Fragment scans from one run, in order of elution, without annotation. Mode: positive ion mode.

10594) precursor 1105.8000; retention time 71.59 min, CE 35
data = [
    (620.514, 9),
    (795.576, 27),
    (889.382, 10),
    (1028.427, 23),
    (1061.881, 18),
    (1067.409, 18),
    (1096.569, 100)
]

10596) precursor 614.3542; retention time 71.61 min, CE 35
data = [
    (369.420, 43),
    (513.304, 62),
    (565.442, 53),
    (568.443, 96),
    (590.477, 65),
    (595.347, 74),
    (596.213, 100),
    (597.128, 73),
    (601.041, 44),
    (604.983, 41)
]

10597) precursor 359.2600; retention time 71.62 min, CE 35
data = [
    (251.203, 7),
    (257.077, 3),
    (269.258, 2),
    (295.244, 2),
    (296.370, 6),
    (313.352, 5),
    (318.061, 3),
    (323.276, 10),
    (330.930, 3),
    (341.387, 100)
]

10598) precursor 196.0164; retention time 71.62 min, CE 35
data = [
    (89.044, 4),
    (138.060, 71),
    (139.075, 11),
    (151.001, 4),
    (151.994, 7),
    (153.934, 4),
    (154.976, 100),
    (177.062, 15),
    (178.094, 17),
    (184.198, 13)
]

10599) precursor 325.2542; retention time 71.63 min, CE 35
data = [
    (109.029, 3),
    (170.937, 2),
    (201.093, 2),
    (209.074, 2),
    (212.129, 2),
    (213.195, 3),
    (247.309, 6),
    (268.182, 28),
    (269.235, 100),
    (307.227, 24)
]

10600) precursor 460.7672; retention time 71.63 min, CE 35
data = [
    (265.186, 26),
    (373.253, 24),
    (383.409, 24),
    (397.374, 37),
    (414.890, 40),
    (415.497, 27),
    (419.484, 94),
    (428.029, 26),
    (442.232, 100),
    (443.277, 47)
]

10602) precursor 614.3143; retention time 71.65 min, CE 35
data = [
    (294.901, 23),
    (311.113, 23),
    (499.930, 23),
    (502.343, 39),
    (526.771, 27),
    (568.497, 24),
    (569.583, 24),
    (595.450, 100),
    (596.352, 96),
    (597.437, 25)
]

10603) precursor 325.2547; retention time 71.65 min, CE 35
data = [
    (123.052, 2),
    (142.992, 2),
    (165.181, 2),
    (183.064, 3),
    (213.226, 3),
    (268.146, 33),
    (269.172, 100),
    (284.167, 2),
    (289.262, 2),
    (307.214, 30)
]

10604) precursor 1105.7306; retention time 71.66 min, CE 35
data = [
    (852.169, 61),
    (855.450, 37),
    (976.932, 36),
    (1029.865, 100),
    (1045.325, 50),
    (1087.479, 55),
    (1090.135, 47)
]

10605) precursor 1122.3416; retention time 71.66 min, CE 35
data = [
    (767.199, 9),
    (778.032, 7),
    (790.275, 9),
    (870.284, 6),
    (878.258, 29),
    (879.300, 9),
    (890.135, 26),
    (990.211, 100),
    (991.195, 10),
    (1090.867, 7)
]

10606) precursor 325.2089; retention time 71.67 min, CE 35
data = [
    (109.076, 2),
    (143.041, 2),
    (156.962, 2),
    (171.058, 2),
    (212.120, 4),
    (213.194, 3),
    (268.180, 89),
    (269.237, 100),
    (306.678, 3),
    (307.307, 18)
]

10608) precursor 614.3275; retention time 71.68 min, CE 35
data = [
    (353.211, 35),
    (450.207, 33),
    (498.560, 32),
    (532.774, 56),
    (552.849, 51),
    (553.616, 36),
    (571.986, 29),
    (581.618, 32),
    (595.687, 100),
    (596.599, 29)
]

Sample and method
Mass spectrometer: LTQ-FT (Thermo Fisher Scientific)
Sample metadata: blank or medium control
Data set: LC-MS analysis of parsley
